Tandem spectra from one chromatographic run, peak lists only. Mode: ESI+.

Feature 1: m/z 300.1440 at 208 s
S [over 33%]: 282.240, 283.223, 300.147. M [8 to 33%]: 264.299, 281.331. W [up to 8%]: 165.209, 171.086, 192.229, 210.140, 241.096, 241.991, 243.182, 244.269, 255.249, 256.167, 262.212, 265.130, 268.284.

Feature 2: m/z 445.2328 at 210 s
S [over 33%]: 145.104, 300.145, 385.246. M [8 to 33%]: 153.196, 168.092, 210.891, 237.238, 267.702, 301.144, 316.905, 341.021, 343.121, 412.267, 414.207.

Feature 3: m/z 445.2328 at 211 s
S [over 33%]: 384.985, 387.195, 413.242, 427.130, 428.106, 429.060. M [8 to 33%]: 319.290, 325.203, 332.968, 341.059, 360.015, 369.181, 377.334, 386.174, 403.253, 409.379, 412.164, 436.817.

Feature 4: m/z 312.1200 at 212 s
S [over 33%]: 312.117. M [8 to 33%]: 227.064, 264.150, 268.062. W [up to 8%]: 98.975, 142.939, 167.086, 210.037, 212.031, 221.107, 253.080, 267.059, 269.053, 270.105, 283.108, 284.100, 294.106.

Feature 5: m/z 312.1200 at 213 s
S [over 33%]: 294.295, 295.165. M [8 to 33%]: 135.122, 221.190, 227.094, 252.137, 254.126, 264.271, 266.300, 268.108, 269.262, 277.224, 279.323, 280.168, 293.361. W [up to 8%]: 179.130, 270.227, 276.220.

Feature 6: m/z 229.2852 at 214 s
S [over 33%]: 229.285. M [8 to 33%]: 228.279. W [up to 8%]: 228.105, 229.104, 229.230.

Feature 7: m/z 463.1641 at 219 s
S [over 33%]: 407.102. M [8 to 33%]: 275.008, 351.039, 463.164. W [up to 8%]: 147.117, 177.031.

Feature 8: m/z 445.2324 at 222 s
S [over 33%]: 145.104, 295.193, 300.143, 341.020, 385.244. M [8 to 33%]: 129.946, 136.162, 252.091, 295.878, 306.319.

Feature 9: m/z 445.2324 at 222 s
S [over 33%]: 413.193, 427.236, 429.072. M [8 to 33%]: 295.010, 323.229, 325.147, 340.963, 347.103, 357.126, 361.061, 362.960, 385.110, 387.162, 401.067, 409.016, 412.282, 418.956, 428.321.

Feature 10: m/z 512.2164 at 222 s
S [over 33%]: 127.015, 212.068, 227.068, 230.094, 253.079, 386.209. M [8 to 33%]: 112.016, 195.041, 197.057, 226.063, 245.095, 283.010, 339.073, 369.182, 401.210, 439.127, 495.191. W [up to 8%]: 174.032.

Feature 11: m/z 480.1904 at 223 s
S [over 33%]: 179.047, 180.041, 407.101, 463.164, 480.195. M [8 to 33%]: 180.053, 195.042, 211.074, 354.191, 369.182, 423.132, 424.131. W [up to 8%]: 127.015, 149.036, 253.078, 269.128, 351.037, 353.188.

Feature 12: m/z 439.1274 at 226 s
S [over 33%]: 195.013, 313.106. M [8 to 33%]: 383.022. W [up to 8%]: 179.053, 283.079, 421.304.

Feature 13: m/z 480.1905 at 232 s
S [over 33%]: 179.047, 180.041, 211.073, 354.191, 407.102, 424.130, 463.164, 480.196. M [8 to 33%]: 127.015, 180.052, 195.041, 212.077, 269.131, 270.134, 353.187, 369.183, 423.135. W [up to 8%]: 351.038.

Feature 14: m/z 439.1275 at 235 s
S [over 33%]: 195.016, 313.137, 383.026. W [up to 8%]: 165.069, 259.070, 283.089, 421.283.

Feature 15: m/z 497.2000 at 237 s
S [over 33%]: 195.042, 370.186, 371.189, 440.132, 441.134, 497.197. M [8 to 33%]: 127.016, 181.026, 182.030, 196.045, 197.046, 284.112, 313.120, 314.124, 315.126, 369.183, 439.128. W [up to 8%]: 179.047.

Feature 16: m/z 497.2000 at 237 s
S [over 33%]: 440.182, 441.061. M [8 to 33%]: 370.190, 439.186. W [up to 8%]: 195.019, 369.180, 371.169, 441.805.

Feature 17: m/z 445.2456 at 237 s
S [over 33%]: 445.241. M [8 to 33%]: 145.105, 300.144, 385.243. W [up to 8%]: 91.012, 124.989, 181.896, 264.242, 343.821, 384.887, 389.186.

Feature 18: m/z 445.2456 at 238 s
S [over 33%]: 385.088, 427.310, 429.164, 445.246. M [8 to 33%]: 385.994, 387.105, 389.159, 401.433, 412.354, 413.273, 428.248, 436.906. W [up to 8%]: 177.185, 377.260, 383.342, 404.078, 407.008, 409.186.

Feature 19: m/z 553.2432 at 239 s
S [over 33%]: 439.127, 495.192. M [8 to 33%]: 195.039, 295.913, 369.183. W [up to 8%]: 144.130, 208.173, 234.196, 305.323, 361.364, 367.199, 392.256, 522.582.

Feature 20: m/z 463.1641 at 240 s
S [over 33%]: 407.102, 463.164. M [8 to 33%]: 275.008, 351.040. W [up to 8%]: 147.117, 177.031.

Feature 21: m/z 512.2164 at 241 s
S [over 33%]: 127.015, 227.068, 230.094, 386.209. M [8 to 33%]: 197.057, 212.068, 226.063, 339.078, 439.128, 495.190. W [up to 8%]: 101.060, 174.031, 179.048, 195.041, 245.095, 283.012, 369.186, 401.209.

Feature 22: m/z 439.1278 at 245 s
S [over 33%]: 195.042, 313.120, 439.128. M [8 to 33%]: 127.015, 165.031, 283.109. W [up to 8%]: 175.015, 179.047, 181.026, 189.031, 209.057, 227.047, 239.047, 245.094, 257.057, 383.066.

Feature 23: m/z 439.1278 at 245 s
S [over 33%]: 194.963, 313.093. M [8 to 33%]: 283.168, 383.014. W [up to 8%]: 259.176.

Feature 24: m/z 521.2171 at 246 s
S [over 33%]: 461.173, 463.092, 503.169, 504.265. M [8 to 33%]: 135.108, 237.285, 313.305, 317.177, 401.180, 405.154, 415.234, 417.242, 447.386, 453.202, 476.973, 483.310, 485.128, 491.041.

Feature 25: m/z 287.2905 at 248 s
S [over 33%]: 147.075. M [8 to 33%]: 104.048, 128.096. W [up to 8%]: 148.048, 269.124.

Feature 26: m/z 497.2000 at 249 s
S [over 33%]: 195.042, 314.123, 370.186, 371.188, 440.132, 441.133, 497.196. M [8 to 33%]: 127.015, 179.047, 181.026, 182.029, 196.045, 197.046, 284.113, 313.120, 315.126, 369.183, 439.128.

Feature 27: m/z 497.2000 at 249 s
S [over 33%]: 440.136, 441.025. M [8 to 33%]: 370.162, 439.173. W [up to 8%]: 195.008, 369.185, 371.127.

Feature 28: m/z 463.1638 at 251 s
S [over 33%]: 351.039, 407.102. M [8 to 33%]: 275.008, 463.164. W [up to 8%]: 147.117, 177.031.

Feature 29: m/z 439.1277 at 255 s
S [over 33%]: 195.042, 313.120, 439.128. M [8 to 33%]: 127.015, 165.031, 283.109. W [up to 8%]: 175.016, 179.047, 189.031, 209.057, 227.047, 239.047, 245.094, 257.057, 383.066.

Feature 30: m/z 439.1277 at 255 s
S [over 33%]: 194.978, 313.098. M [8 to 33%]: 383.014. W [up to 8%]: 165.002, 179.046, 209.060, 283.076.

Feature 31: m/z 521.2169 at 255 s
S [over 33%]: 95.085, 126.965, 154.932, 165.130, 201.174, 274.334, 289.708, 294.146, 323.157, 397.851, 403.101, 409.171, 409.483, 439.247, 492.753.

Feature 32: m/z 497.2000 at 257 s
S [over 33%]: 195.042, 314.124, 370.186, 371.189, 440.132, 441.134, 497.197. M [8 to 33%]: 127.016, 179.047, 181.026, 182.030, 196.045, 197.046, 284.113, 313.120, 315.126, 369.183, 439.129.

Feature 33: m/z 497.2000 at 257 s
S [over 33%]: 440.190, 441.082. M [8 to 33%]: 370.221, 439.312. W [up to 8%]: 195.057, 369.163, 371.213, 441.702.

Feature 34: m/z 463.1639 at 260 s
S [over 33%]: 351.040, 407.102. M [8 to 33%]: 275.008, 463.164. W [up to 8%]: 147.117, 177.031.

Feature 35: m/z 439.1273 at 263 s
S [over 33%]: 195.005, 313.051. M [8 to 33%]: 383.003. W [up to 8%]: 165.059, 179.033, 283.096.

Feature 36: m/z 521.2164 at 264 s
S [over 33%]: 299.215, 313.337, 320.319, 387.461, 400.951, 441.350, 447.060, 461.453, 503.151, 504.280, 512.026. M [8 to 33%]: 109.025, 208.267, 241.261, 285.272, 452.139, 485.467, 488.354.

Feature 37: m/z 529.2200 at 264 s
S [over 33%]: 127.015, 227.068, 228.071, 229.073, 403.215. M [8 to 33%]: 129.020, 189.031, 197.057, 241.063, 242.066, 245.094, 246.097, 247.099, 401.209, 402.212, 529.222. W [up to 8%]: 128.019, 179.047.

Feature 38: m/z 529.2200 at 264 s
S [over 33%]: 227.066, 402.238, 403.210. M [8 to 33%]: 228.048, 229.052, 401.254. W [up to 8%]: 127.024, 197.035, 245.107, 246.171, 372.204, 373.207, 472.174, 473.220.

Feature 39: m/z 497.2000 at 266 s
S [over 33%]: 195.042, 314.123, 370.186, 371.188, 440.132, 441.133, 497.197. M [8 to 33%]: 127.015, 179.047, 181.026, 182.029, 196.045, 197.046, 284.113, 313.120, 315.126, 369.182, 439.128.

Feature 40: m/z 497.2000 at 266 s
S [over 33%]: 440.186, 441.067. M [8 to 33%]: 370.194, 439.242. W [up to 8%]: 195.039, 369.184, 371.182.

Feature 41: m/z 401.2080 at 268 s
S [over 33%]: 245.012. M [8 to 33%]: 189.005. W [up to 8%]: 240.998, 301.137, 345.041.

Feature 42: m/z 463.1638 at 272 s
S [over 33%]: 407.102, 463.164. M [8 to 33%]: 275.008, 351.039. W [up to 8%]: 147.117, 177.031.

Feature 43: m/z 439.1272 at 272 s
S [over 33%]: 194.991, 313.090, 383.041. M [8 to 33%]: 283.065. W [up to 8%]: 165.002, 259.122.

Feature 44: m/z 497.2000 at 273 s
S [over 33%]: 195.042, 314.124, 370.186, 371.189, 440.132, 441.134, 497.197. M [8 to 33%]: 127.016, 179.047, 181.026, 182.030, 196.045, 197.046, 284.113, 313.120, 315.126, 369.183, 439.129.

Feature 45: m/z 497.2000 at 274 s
S [over 33%]: 440.165, 441.084. M [8 to 33%]: 370.201, 439.248. W [up to 8%]: 195.064, 369.237, 371.199.

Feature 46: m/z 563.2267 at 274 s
S [over 33%]: 439.128, 495.191. M [8 to 33%]: 195.042, 313.120, 369.182. W [up to 8%]: 179.046, 181.026, 283.109.

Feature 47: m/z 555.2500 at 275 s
S [over 33%]: 429.176, 495.169, 496.189, 497.190. M [8 to 33%]: 255.059, 527.278, 537.212.

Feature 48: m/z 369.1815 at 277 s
S [over 33%]: 180.978, 313.048.

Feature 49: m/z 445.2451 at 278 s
S [over 33%]: 319.068, 389.230, 429.060. M [8 to 33%]: 238.066, 271.117, 300.111, 315.039, 340.268, 361.278, 370.319, 372.323, 381.346, 385.218, 408.132, 427.224, 428.319, 436.711, 443.056.

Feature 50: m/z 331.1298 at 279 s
S [over 33%]: 175.006, 231.020, 275.040. M [8 to 33%]: 83.056, 227.091. W [up to 8%]: 101.057, 181.004, 301.077, 313.181.

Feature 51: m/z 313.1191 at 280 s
S [over 33%]: 83.089, 257.043. M [8 to 33%]: 175.025, 181.063, 227.002, 267.131, 271.215, 295.108. W [up to 8%]: 123.069, 137.122, 138.133, 231.097, 239.285, 243.289, 253.264, 258.082, 277.274, 285.288.

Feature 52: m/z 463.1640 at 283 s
S [over 33%]: 274.969, 407.112. M [8 to 33%]: 189.105, 351.036. W [up to 8%]: 245.111, 253.162, 313.113, 408.092.

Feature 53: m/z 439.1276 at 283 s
S [over 33%]: 195.042. M [8 to 33%]: 165.031, 313.120, 439.128. W [up to 8%]: 113.000, 189.031, 245.094, 383.066.

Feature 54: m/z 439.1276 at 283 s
S [over 33%]: 195.036. M [8 to 33%]: 313.108, 383.057. W [up to 8%]: 165.100, 259.121.

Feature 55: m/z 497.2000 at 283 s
S [over 33%]: 195.042, 196.045, 197.046, 440.132, 441.134, 497.197. M [8 to 33%]: 165.031. W [up to 8%]: 166.035, 167.035, 189.031, 245.094, 246.097, 247.099, 370.186, 371.189, 384.070, 385.071, 439.129.

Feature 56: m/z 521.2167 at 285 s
S [over 33%]: 384.098. M [8 to 33%]: 219.203, 236.170, 453.196, 477.180, 483.278, 485.264, 494.324, 503.408. W [up to 8%]: 280.071, 303.067, 415.344, 454.098, 461.229, 463.114, 465.159, 479.366, 504.592.

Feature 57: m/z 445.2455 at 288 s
S [over 33%]: 319.250, 385.290, 389.186, 427.461, 428.943. M [8 to 33%]: 177.035, 216.047, 279.205, 287.279, 333.152, 347.084, 369.297, 374.143, 413.440, 425.651, 436.941. W [up to 8%]: 191.143, 362.995.

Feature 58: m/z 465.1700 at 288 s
S [over 33%]: 275.008, 276.012, 465.170. M [8 to 33%]: 147.117, 148.120, 408.106. W [up to 8%]: 163.016, 189.031, 245.094, 246.097, 277.013, 351.040, 352.043, 407.102.

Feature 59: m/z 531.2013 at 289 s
S [over 33%]: 463.208, 471.100, 472.114, 473.090, 499.243, 503.126, 512.535, 513.255, 514.318. M [8 to 33%]: 357.247, 415.237, 459.275, 485.337, 487.015, 488.942, 493.131, 495.187, 522.960.

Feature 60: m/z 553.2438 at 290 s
S [over 33%]: 239.032, 253.047, 371.125, 427.187. M [8 to 33%]: 211.073, 369.218, 495.234, 497.133. W [up to 8%]: 127.015, 147.117, 229.099, 295.111, 439.129, 495.181.

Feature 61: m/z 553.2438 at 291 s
S [over 33%]: 427.171, 495.212. M [8 to 33%]: 497.128. W [up to 8%]: 253.056, 371.236.

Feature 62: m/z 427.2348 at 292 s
S [over 33%]: 185.034, 269.200, 315.177, 391.259, 395.175, 409.197, 410.289. M [8 to 33%]: 203.156, 287.199, 297.188, 359.349, 367.137, 368.453, 369.139, 383.008, 386.098. W [up to 8%]: 111.111, 418.655.

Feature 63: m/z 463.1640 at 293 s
S [over 33%]: 463.164. M [8 to 33%]: 179.047, 275.008. W [up to 8%]: 147.117, 163.016, 189.031, 229.099, 245.094, 253.062, 351.040, 407.135.

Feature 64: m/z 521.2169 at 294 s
S [over 33%]: 463.126. M [8 to 33%]: 237.261, 303.223, 357.384, 384.295, 401.342, 437.054, 461.269, 489.510, 502.494, 503.427, 504.256. W [up to 8%]: 135.124, 137.103, 208.943, 367.048, 423.227, 478.919.

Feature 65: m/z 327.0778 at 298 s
S [over 33%]: 133.142, 235.195, 251.016, 253.218, 309.208. M [8 to 33%]: 177.164, 217.193, 221.179, 225.241, 265.228, 267.107, 271.228, 284.215, 285.027, 290.985, 295.301, 308.370, 310.109.

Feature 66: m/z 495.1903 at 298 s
S [over 33%]: 195.042, 439.128, 495.191. M [8 to 33%]: 165.031, 181.026, 245.094, 313.120, 369.183. W [up to 8%]: 127.015, 179.047, 189.031, 209.057, 211.073, 229.099, 283.109, 383.066.

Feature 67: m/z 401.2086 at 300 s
S [over 33%]: 245.094, 401.209. M [8 to 33%]: 189.031. W [up to 8%]: 101.060, 213.053, 241.063, 301.156.

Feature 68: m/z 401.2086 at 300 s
S [over 33%]: 245.085. M [8 to 33%]: 189.003. W [up to 8%]: 241.033, 301.173, 345.227.

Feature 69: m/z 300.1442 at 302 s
S [over 33%]: 244.176, 254.200, 281.705, 283.269. M [8 to 33%]: 90.125, 119.122, 168.112, 210.197, 223.212, 224.286, 229.266, 241.293, 268.204, 272.117. W [up to 8%]: 165.021, 214.887, 217.112, 225.084.

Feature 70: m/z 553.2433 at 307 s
S [over 33%]: 495.166. M [8 to 33%]: 463.347, 493.075, 535.279. W [up to 8%]: 423.142, 427.299, 468.946, 494.154, 496.110, 497.022, 508.981, 509.767, 517.183, 521.443, 534.250, 536.157, 544.100, 544.817.

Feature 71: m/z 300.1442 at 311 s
S [over 33%]: 244.124, 282.209, 283.230. M [8 to 33%]: 90.128, 199.135, 200.033, 241.028, 245.108, 255.259, 258.177, 271.323, 273.006. W [up to 8%]: 213.003, 239.045, 242.011, 256.238, 272.025, 281.225.

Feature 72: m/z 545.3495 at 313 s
S [over 33%]: 419.199, 484.952, 489.173, 527.191, 536.303, 545.347. M [8 to 33%]: 244.934, 357.235, 388.225, 427.151, 485.948, 487.197, 488.202, 501.004, 502.988, 509.208, 528.191, 537.075.

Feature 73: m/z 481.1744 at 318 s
S [over 33%]: 181.026, 245.094, 425.112. M [8 to 33%]: 189.031, 369.050, 481.175. W [up to 8%]: 151.016, 301.156.

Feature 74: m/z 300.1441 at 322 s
S [over 33%]: 241.114, 282.201, 283.121. M [8 to 33%]: 107.874, 146.127, 168.130, 186.210, 199.165, 240.095, 257.191, 259.065, 265.328, 268.122. W [up to 8%]: 183.199, 205.081, 207.133, 223.228, 254.156.

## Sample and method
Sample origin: Homo sapiens
Acquired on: LTQ Velos ETD
Preparation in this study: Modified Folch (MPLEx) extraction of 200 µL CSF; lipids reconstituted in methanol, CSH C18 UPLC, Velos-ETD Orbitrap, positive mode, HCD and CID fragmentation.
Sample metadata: material: cerebrospinal fluid; clinical group: reference population (no known metabolic disease); method: lipidomics LC-MS/MS positive mode
Data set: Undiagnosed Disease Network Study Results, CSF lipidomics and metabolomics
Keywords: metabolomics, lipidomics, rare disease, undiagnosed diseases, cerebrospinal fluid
